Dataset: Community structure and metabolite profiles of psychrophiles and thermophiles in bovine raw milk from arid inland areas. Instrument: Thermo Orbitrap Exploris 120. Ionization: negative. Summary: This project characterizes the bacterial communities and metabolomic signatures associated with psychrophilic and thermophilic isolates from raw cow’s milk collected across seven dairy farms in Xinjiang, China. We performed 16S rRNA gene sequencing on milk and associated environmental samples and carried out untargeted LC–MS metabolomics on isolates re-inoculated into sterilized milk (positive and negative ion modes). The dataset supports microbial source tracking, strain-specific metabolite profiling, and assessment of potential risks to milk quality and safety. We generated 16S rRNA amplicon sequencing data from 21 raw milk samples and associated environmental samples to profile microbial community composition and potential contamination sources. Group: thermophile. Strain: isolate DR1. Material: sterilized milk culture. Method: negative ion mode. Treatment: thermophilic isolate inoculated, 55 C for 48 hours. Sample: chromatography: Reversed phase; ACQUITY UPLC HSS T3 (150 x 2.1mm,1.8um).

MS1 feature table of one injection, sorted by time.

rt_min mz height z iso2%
0.65 450.7926 4.9e4 - -
0.65 244.9403 4.3e4 - -
0.65 214.9297 3.6e4 - -
0.65 253.9150 2.7e4 - -
0.65 350.8102 2.4e4 - -
0.65 156.9272 2.1e4 - -
0.65 332.0303 1.8e4 - -
0.65 180.8911 1.5e4 - -
0.65 277.8428 6.2e4 - -
0.65 428.8096 4.2e4 - -
0.65 335.9261 2.2e4 - -
0.65 238.8803 2.2e4 - -
0.65 322.8079 2.2e4 - -
0.65 578.9472 2.1e4 - -
0.66 254.8949 2.1e5 - -
0.66 236.8844 1.6e5 - -
0.66 198.8813 7.0e4 1 -
0.66 307.8945 6.5e4 - -
0.66 435.9213 4.5e4 - -
0.66 278.8390 3.5e4 - -
0.66 198.9282 1.9e4 - -
0.66 216.9100 2.3e5 - -
0.66 168.9817 1.7e5 1 -
0.66 290.8407 1.6e5 1 -
0.66 257.8458 1.5e5 - -
0.66 145.0147 1.4e5 1 -
0.66 117.0197 1.4e5 - -
0.66 314.8646 1.1e5 1 26
0.66 176.9174 1.0e5 - -
0.66 292.8960 6.8e4 - -
0.66 195.8600 6.5e4 - -
0.66 180.8831 4.5e4 - -
0.66 172.9391 4.1e4 - -
0.66 274.0261 4.1e4 - -
0.66 292.8203 3.7e4 - -
0.66 571.8368 3.2e4 - -
0.66 343.9480 2.8e4 - -
0.66 256.8909 2.6e4 - -
0.66 274.8486 2.5e4 - -
0.66 227.9374 2.4e4 - -
0.66 163.0406 2.2e4 - -
0.66 218.9059 2.1e4 - -
0.66 214.9692 1.8e4 - -
0.66 396.7925 1.5e4 - -
0.67 261.8362 2.5e5 - -
0.67 275.8174 2.2e5 - -
0.67 195.9274 1.8e5 - -
0.67 210.8836 8.6e4 - -
0.67 332.8380 4.2e4 - -
0.67 277.8132 4.2e4 - -
0.67 210.9053 3.9e4 - -
0.67 311.8716 3.2e4 - -
0.67 272.8300 2.1e4 - -
0.67 526.7781 1.6e4 - -
0.67 275.0223 1.7e5 1 -
0.67 348.8153 4.3e4 - -
0.67 154.9661 3.8e4 - -
0.67 412.8459 3.1e4 - -
0.67 212.8632 2.5e4 - -
0.67 237.8838 1.8e4 - -
0.68 103.0041 2.4e5 - -
0.68 331.9487 1.3e5 1 -
0.68 287.9223 1.0e5 1 -
0.68 192.8948 8.0e4 - -
0.68 308.9927 3.1e4 - -
0.68 198.9194 2.1e4 - -
0.68 198.8902 2.1e4 - -
0.68 151.0406 1.7e4 - -
0.68 220.9402 1.6e4 - -
0.68 616.8945 1.6e4 - -
0.68 251.8681 1.6e5 1 -
0.68 171.9111 1.3e5 - -
0.68 112.0044 1.3e5 - -
0.68 202.9294 4.2e4 - -
0.68 163.8882 3.4e4 - -
0.68 202.9153 2.5e4 - -
0.68 434.8142 1.9e4 - -
0.68 759.9201 1.7e4 - -
0.68 227.0237 1.6e4 - -
0.68 115.9211 1.5e4 - -
0.69 340.9614 5.3e4 - -
0.69 230.9824 4.7e4 - -
0.69 144.9603 4.6e4 - -
0.69 184.9590 4.3e4 - -
0.69 233.9400 3.8e4 - -
0.69 158.9396 2.7e4 - -
0.69 183.9891 2.4e4 - -
0.69 116.0075 2.1e4 - -
0.69 268.0503 1.7e4 - -
0.69 339.0035 1.7e5 1 -
0.69 215.9372 6.8e4 - -
0.69 126.9497 6.1e4 - -
0.69 182.9978 3.7e4 - -
0.69 273.9527 2.8e4 - -
0.69 379.0349 2.6e4 - -
0.69 201.0046 2.2e4 - -
0.69 260.9716 2.2e4 - -
0.69 302.9459 1.8e4 - -
0.69 225.0074 1.6e4 - -
0.70 216.9815 5.6e4 - -
0.70 320.8287 3.9e4 - -
0.70 230.9456 1.7e4 - -
0.70 272.8840 1.6e5 - -
0.70 216.8544 1.2e5 - -
0.70 354.0622 1.0e5 1 -
0.70 232.9768 9.4e4 - -
0.70 192.9120 8.7e4 - -
0.70 353.9363 3.6e4 - -
0.70 217.8545 3.1e4 - -
0.70 218.9452 2.7e4 - -
0.70 333.0644 2.1e4 - -
0.70 224.8667 2.0e4 - -
0.71 354.8818 2.4e5 - -
0.71 353.8831 2.3e5 - -
0.71 350.8840 2.1e5 - -
0.71 306.8579 2.1e5 - -
0.71 409.0457 2.0e5 1 -
0.71 355.8833 1.6e5 - -
0.71 358.8849 1.3e5 - -
0.71 352.8822 1.3e5 - -
0.71 439.0565 1.2e5 1 -
0.71 314.9662 1.2e5 - -
0.71 235.9923 1.1e5 - -
0.71 359.0660 9.4e4 - -
0.71 321.0295 8.4e4 - -
0.71 527.0939 5.3e4 - -
0.71 239.8720 2.7e4 - -
0.71 415.0230 2.5e4 - -
0.71 337.0243 2.1e4 - -
0.71 314.0570 2.0e4 - -
0.71 309.8569 2.5e5 - -
0.71 199.8055 1.6e5 - -
0.71 308.8560 1.6e5 - -
0.71 311.8570 1.5e5 - -
0.71 175.0616 1.4e5 - -
0.71 147.0304 1.3e5 - -
0.71 213.8804 1.3e5 - -
0.71 241.0359 1.3e5 - -
0.71 314.8581 1.3e5 - -
0.71 145.0511 1.2e5 - -
0.71 393.0506 1.1e5 - -
0.71 212.1046 9.2e4 - -
0.71 197.0227 8.6e4 - -
0.71 158.0827 7.0e4 - -
0.71 240.8714 6.5e4 - -
0.71 142.0514 5.6e4 - -
0.71 345.0503 5.4e4 - -
0.71 232.0469 5.1e4 - -
0.71 237.8718 4.6e4 - -
0.71 153.0562 4.5e4 - -
0.71 159.0303 4.3e4 - -
0.71 127.0405 4.1e4 - -
0.71 352.8989 3.7e4 - -
0.71 234.0626 3.7e4 - -
0.71 349.0240 3.2e4 - -
0.72 256.0947 2.2e5 - -
0.72 172.0984 2.0e5 - -
0.72 252.8455 1.7e5 - -
0.72 296.8710 1.7e5 - -
0.72 169.8345 1.6e5 - -
0.72 337.0788 1.6e5 - -
0.72 447.0922 1.5e5 - -
0.72 193.0360 1.4e5 - -
0.72 293.8718 1.4e5 - -
0.72 294.8707 1.3e5 - -
0.72 303.0673 1.3e5 - -
0.72 250.8441 1.3e5 - -
0.72 246.8464 1.2e5 - -
0.72 249.8455 1.1e5 - -
0.72 248.8442 1.1e5 - -
0.72 155.8661 1.1e5 - -
0.72 238.0841 1.1e5 - -
0.72 189.0410 1.0e5 - -
0.72 354.9127 1.0e5 - -
0.72 149.0460 9.7e4 - -
0.72 357.1047 9.1e4 - -
0.72 171.8321 9.0e4 - -
0.72 295.8714 9.0e4 - -
0.72 443.1417 8.9e4 - -
0.72 259.0135 8.5e4 - -
0.72 355.0891 8.4e4 - -
0.72 327.0759 8.3e4 - -
0.72 421.0666 7.9e4 - -
0.72 332.9168 6.8e4 - -
0.72 352.9120 6.8e4 - -
0.72 243.0189 6.5e4 - -
0.72 162.0413 6.3e4 - -
0.72 300.8890 6.0e4 - -
0.72 105.0197 5.9e4 - -
0.72 153.0198 5.8e4 - -
0.72 154.8694 5.7e4 - -
0.72 327.0948 5.7e4 - -
0.72 249.0623 5.6e4 - -
0.72 511.1797 5.5e4 - -
0.72 176.0569 5.5e4 - -
0.72 335.0547 5.3e4 - -
0.72 753.2332 5.1e4 - -
0.72 206.0676 5.1e4 - -
0.72 273.0390 5.1e4 - -
0.72 462.1034 4.4e4 - -
0.72 203.0201 4.3e4 - -
0.72 350.8606 3.7e4 - -
0.72 273.8839 3.4e4 - -
0.72 144.0671 2.3e4 - -
0.72 164.0722 2.1e4 - -
0.72 348.8755 2.4e5 - -
0.72 209.9348 2.4e5 - -
0.72 272.8940 2.4e5 - -
0.72 372.8641 2.2e5 - -
0.72 294.8873 2.2e5 - -
0.72 274.8800 2.0e5 - -
0.72 236.0783 2.0e5 - -
0.72 428.8490 1.6e5 - -
0.72 312.9094 1.6e5 - -
0.72 122.9699 1.6e5 - -
0.72 296.8852 1.6e5 - -
0.72 298.8875 1.6e5 - -
0.72 252.9320 1.6e5 - -
0.72 336.8995 1.4e5 1 91
0.72 251.0781 1.3e5 - -
0.72 295.8873 1.3e5 - -
0.72 128.8926 1.3e5 - -
0.72 252.9421 1.2e5 - -
0.72 292.8904 1.2e5 - -
0.72 346.8795 1.2e5 - -
0.72 294.8976 1.2e5 - -
0.72 446.8600 1.2e5 - -
0.72 293.9006 1.2e5 - -
0.72 444.8637 1.1e5 - -
0.72 213.9269 1.0e5 - -
0.72 313.8981 9.5e4 - -
0.72 426.8531 9.3e4 - -
0.72 144.8702 9.2e4 - -
0.72 146.8672 9.0e4 - -
0.72 276.8757 8.9e4 - -
0.72 297.8863 8.7e4 - -
0.72 448.8560 8.6e4 - -
0.72 175.9537 8.5e4 - -
0.72 230.8019 7.7e4 - -
0.72 111.0204 7.3e4 - -
0.72 154.9478 7.1e4 - -
0.72 434.8278 7.1e4 - -
0.72 396.8656 7.0e4 - -
0.72 339.8945 5.7e4 - -
0.72 476.8398 5.7e4 - -
0.72 152.8725 5.0e4 - -
0.72 245.0438 5.0e4 - -
0.72 197.9585 4.7e4 - -
0.72 413.1313 4.6e4 - -
0.72 275.8796 4.4e4 - -
0.72 273.8930 4.3e4 - -
0.72 231.8034 4.3e4 - -
0.72 591.1800 4.3e4 - -
0.72 354.8522 3.9e4 - -
0.72 416.8730 3.8e4 - -
0.72 219.0516 3.5e4 - -
0.72 148.8642 3.4e4 - -
0.72 216.9653 3.1e4 - -
0.72 156.8957 3.1e4 - -
0.72 353.1100 3.1e4 - -
0.72 177.8605 2.4e5 - -
0.72 214.9234 2.4e5 - -
0.72 278.9305 2.0e5 - -
0.72 282.9225 1.9e5 - -
0.72 318.8859 1.8e5 - -
0.72 256.9233 1.5e5 - -
0.72 314.9056 1.5e5 - -
0.72 130.8897 1.3e5 - -
0.72 177.9493 1.2e5 - -
0.72 179.8613 1.2e5 - -
0.72 274.8900 1.2e5 - -
0.72 156.9434 1.1e5 - -
0.72 240.9087 1.0e5 - -
0.72 354.8644 8.5e4 - -
0.72 258.9193 8.0e4 - -
0.72 239.9123 7.8e4 - -
0.72 281.9261 7.0e4 - -
0.72 313.9088 6.5e4 - -
0.72 255.9269 5.5e4 - -
0.72 398.8618 5.3e4 - -
0.72 320.8820 5.2e4 - -
0.72 197.9021 5.0e4 - -
0.72 311.9131 4.8e4 - -
0.72 144.9239 4.6e4 - -
0.72 308.9381 4.5e4 - -
0.72 198.8982 4.1e4 - -
0.72 158.9391 4.0e4 - -
0.72 315.9049 3.7e4 - -
0.72 279.9295 3.5e4 - -
0.73 198.9548 2.2e5 - -
0.73 228.9649 1.5e5 - -
0.73 182.8621 1.4e5 - -
0.73 330.9199 1.2e5 - -
0.73 100.9340 1.1e5 - -
0.73 195.9766 1.0e5 - -
0.73 276.9324 7.3e4 - -
0.73 340.8906 6.1e4 - -
0.73 184.8591 5.3e4 - -
0.73 180.8563 5.3e4 - -
0.73 200.9507 4.8e4 - -
0.73 840.0051 4.6e4 - -
0.73 154.8990 3.0e4 - -
0.73 329.9235 2.8e4 - -
0.73 352.9448 2.8e4 - -
0.73 123.9497 2.3e4 - -
0.73 227.9613 2.1e4 - -
0.73 178.8595 2.2e5 - -
0.73 174.8614 2.2e5 - -
0.73 176.8594 1.7e5 - -
0.73 155.9116 1.7e5 - -
0.73 157.9087 1.3e5 - -
0.73 182.8570 1.2e5 - -
0.73 142.9733 1.1e5 - -
0.73 140.9763 1.0e5 - -
0.73 838.0086 6.0e4 - -
0.73 193.9796 6.0e4 - -
0.73 197.9737 5.6e4 - -
0.73 181.8577 5.6e4 - -
0.73 836.0113 4.5e4 - -
0.73 144.9704 3.4e4 - -
0.73 836.6766 3.2e4 3 -
0.73 462.9906 3.1e4 - -
0.73 125.9468 2.8e4 - -
0.73 328.4852 2.2e4 - -
0.74 249.8818 1.1e5 - -
0.74 250.8805 1.1e5 - -
0.74 246.8828 8.8e4 - -
0.74 251.8821 5.6e4 - -
0.74 254.8837 5.3e4 - -
0.74 226.9692 3.7e4 - -
0.74 223.0086 3.1e4 - -
0.74 137.8741 1.7e4 - -
0.74 237.9499 1.7e5 - -
0.74 773.2147 1.6e5 2 -
0.74 299.9125 1.5e5 - -
0.74 252.8817 1.4e5 - -
0.74 306.9425 9.6e4 - -
0.74 248.8807 8.8e4 - -
0.74 854.2413 7.3e4 1 -
0.74 304.9466 7.0e4 - -
0.74 171.9474 6.5e4 - -
0.74 203.0679 5.3e4 - -
0.74 186.9251 4.8e4 - -
0.74 171.8891 4.7e4 - -
0.74 173.8861 4.6e4 - -
0.74 855.7422 3.2e4 - -
0.74 730.7252 2.0e4 - -
0.75 693.1878 2.5e5 2 -
0.75 189.8621 2.4e5 - -
0.75 235.9543 2.1e5 - -
0.75 191.8585 2.0e5 - -
0.75 774.2147 1.8e5 2 -
0.75 124.9844 1.1e5 - -
0.75 193.8547 8.9e4 - -
0.75 170.9974 6.0e4 - -
0.75 192.9595 5.8e4 - -
0.75 144.0307 5.5e4 - -
0.75 368.9052 2.1e4 - -
0.75 146.9664 2.3e5 - -
0.75 218.8768 1.9e5 - -
0.75 261.8224 1.3e5 - -
0.75 295.1042 1.1e5 - -
0.75 259.8209 1.1e5 - -
0.75 292.1047 1.0e5 - -
0.75 103.0404 1.0e5 - -
0.75 258.8225 9.9e4 - -
0.75 257.8209 9.1e4 - -
0.75 160.8424 8.6e4 - -
0.75 255.8235 7.7e4 - -
0.75 294.8704 6.6e4 - -
0.75 215.0678 6.5e4 - -
0.75 328.0893 5.3e4 - -
0.75 233.0787 3.7e4 - -
0.76 153.8690 1.8e5 - -
0.76 165.0198 1.5e5 - -
0.76 386.0950 1.1e5 - -
0.76 138.8905 8.7e4 - -
0.76 355.1001 7.9e4 - -
0.76 162.8394 7.7e4 - -
0.76 160.0620 6.2e4 - -
0.76 126.0200 4.9e4 - -
0.77 256.0946 1.7e5 - -
0.77 204.0885 1.2e5 - -
0.77 217.0835 1.2e5 - -
0.77 347.9262 1.1e5 - -
0.77 300.9999 9.6e4 - -
0.77 212.1046 8.6e4 - -
0.77 158.0462 4.1e4 - -
0.77 240.9027 1.9e5 - -
0.77 162.9142 1.6e5 - -
0.77 197.9067 1.6e5 - -
0.77 420.1003 1.5e5 - -
0.77 536.1480 1.4e5 - -
0.77 247.8998 1.4e5 - -
0.77 213.9510 1.3e5 - -
0.77 455.0724 9.9e4 - -
0.77 163.9563 9.3e4 - -
0.77 892.1533 7.6e4 - -
0.77 159.9195 7.1e4 - -
0.77 212.9438 6.5e4 - -
